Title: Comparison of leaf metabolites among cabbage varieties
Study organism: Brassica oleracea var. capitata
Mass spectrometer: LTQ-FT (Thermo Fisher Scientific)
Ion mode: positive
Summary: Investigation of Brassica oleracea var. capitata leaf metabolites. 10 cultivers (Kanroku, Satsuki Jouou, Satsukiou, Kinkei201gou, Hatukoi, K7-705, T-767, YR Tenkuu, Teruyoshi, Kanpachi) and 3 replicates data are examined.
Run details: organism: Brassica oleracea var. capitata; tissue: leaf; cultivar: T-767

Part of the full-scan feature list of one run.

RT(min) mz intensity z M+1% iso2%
53.98 236.184 1.3e5 - - -
54.03 378.035 7.0e5 - - -
54.03 380.032 2.0e5 - - -
54.06 376.043 7.2e4 - - -
54.06 235.165 6.3e4 - - -
54.13 235.180 6.2e5 1 2 -
54.16 236.184 1.2e5 - - -
54.16 726.344 6.0e4 - - -
54.21 378.035 6.8e5 - - -
54.24 235.165 5.2e4 - - -
54.34 378.035 7.0e5 - - -
54.36 380.032 2.1e5 - - -
54.36 377.041 1.3e5 1 8 -
54.48 235.180 6.0e5 - - -
54.48 282.279 1.0e5 1 21 -
54.50 378.035 6.9e5 1 13 30
54.50 766.547 1.5e5 1 49 14
54.50 377.041 1.3e5 - - -
54.50 771.502 4.7e4 1 46 -
54.59 926.584 4.5e4 1 51 -
54.61 235.165 4.4e4 - - -
54.70 378.035 6.8e5 - - -
54.84 379.038 9.9e4 - - -
54.92 377.041 1.3e5 - - -
54.95 378.035 6.9e5 - - -
55.00 726.344 4.4e4 - - -
55.06 376.022 5.2e4 - - -
55.09 376.038 2.0e6 1 16 84
55.09 235.180 9.2e5 1 21 -
55.09 540.613 7.8e5 3 71 -
55.09 380.032 5.0e5 1 17 12
55.09 309.997 2.2e5 - - -
55.09 308.000 2.0e5 - - -
55.09 810.399 1.7e5 1 47 -
55.09 378.026 1.3e5 1 14 38
55.09 609.302 1.0e5 1 22 13
55.09 818.414 9.0e4 2 60 -
55.09 810.437 8.0e4 2 76 -
55.09 625.276 6.8e4 1 32 -
55.09 311.994 5.7e4 - - -
55.09 641.271 5.2e4 - - -
55.11 609.281 3.0e6 1 28 6
55.11 1101.699 4.4e5 1 65 -
55.11 810.374 1.9e5 2 79 -
55.11 551.352 1.2e5 2 55 -
55.11 1360.763 5.8e4 2 165 -
55.14 810.416 1.1e6 2 80 -
55.14 235.183 9.7e4 - - -
55.14 309.004 7.0e4 - - -
55.14 1114.555 5.5e4 2 118 -
55.16 311.995 1.3e5 - - -
55.16 311.001 7.4e4 - - -
55.19 236.184 1.1e5 - - -
55.19 235.179 9.7e4 - - -
55.27 235.180 3.2e5 - - -
55.32 309.004 7.9e4 - - -
55.45 308.000 7.1e5 1 9 -
55.45 311.995 1.8e5 1 17 7
55.45 309.004 1.1e5 - - -
55.45 311.001 9.0e4 - - -
55.45 265.954 6.0e4 - - -
55.45 267.951 5.8e4 - - -
55.78 267.951 5.0e4 - - -
55.83 378.035 7.7e4 - - -
55.91 235.180 2.4e5 - - -
55.91 311.995 1.8e5 1 12 -
55.91 376.038 9.7e4 - - -
55.93 235.179 5.2e4 - - -
56.07 810.416 1.6e6 2 82 -
56.07 309.997 1.1e6 1 16 4
56.07 235.180 4.6e5 - - -
56.07 376.038 2.2e5 - - -
56.07 309.004 2.0e5 1 6 88
56.07 378.035 1.9e5 1 15 24
56.07 265.953 1.2e5 1 8 102
56.07 818.414 1.2e5 2 75 -
56.07 609.239 1.0e5 1 29 -
56.07 625.276 8.1e4 - - -
56.07 1118.724 7.6e4 1 64 -
56.07 1218.561 7.4e4 1 43 -
56.07 1115.056 7.2e4 - - -
56.07 1362.267 6.5e4 1 15 -
56.07 312.998 6.2e4 - - -
56.07 834.409 5.7e4 2 70 -
56.07 1101.632 4.9e4 - - -
56.09 609.281 3.1e6 1 29 6
56.09 1101.699 4.7e5 1 68 22
56.09 810.399 2.3e5 1 43 -
56.09 540.612 2.3e5 3 69 -
56.09 810.374 2.1e5 2 79 -
56.09 1360.763 7.2e4 - - -
56.09 641.271 4.9e4 - - -
56.12 307.998 1.5e5 - - -
56.12 307.994 1.1e5 1 18 83
56.12 235.179 7.1e4 - - -
56.14 309.995 1.2e5 - - -
56.14 267.950 8.7e4 - - -
56.17 810.900 2.3e5 1 16 -
56.17 376.038 1.9e5 - - -
56.17 311.001 1.8e5 - - -
56.17 380.032 5.0e4 - - -
56.17 308.006 5.0e4 1 34 72
56.19 265.954 1.1e5 - - -
56.22 1115.557 4.4e4 - - -
56.27 609.269 1.7e5 1 30 10
56.27 235.179 8.2e4 - - -
56.29 235.181 4.6e5 1 15 -
56.29 309.004 1.9e5 - - -
56.29 378.035 1.8e5 - - -
56.29 1361.265 1.1e5 2 95 -
56.29 236.184 8.5e4 - - -
56.29 1114.555 5.2e4 - - -
56.31 265.954 1.0e5 - - -
56.34 810.341 4.5e4 - - -
56.45 311.995 1.6e5 1 19 -
56.45 376.038 8.3e4 1 16 -
56.50 311.001 4.7e4 - - -
56.65 235.180 1.3e5 1 20 -
56.68 311.995 6.7e4 - - -
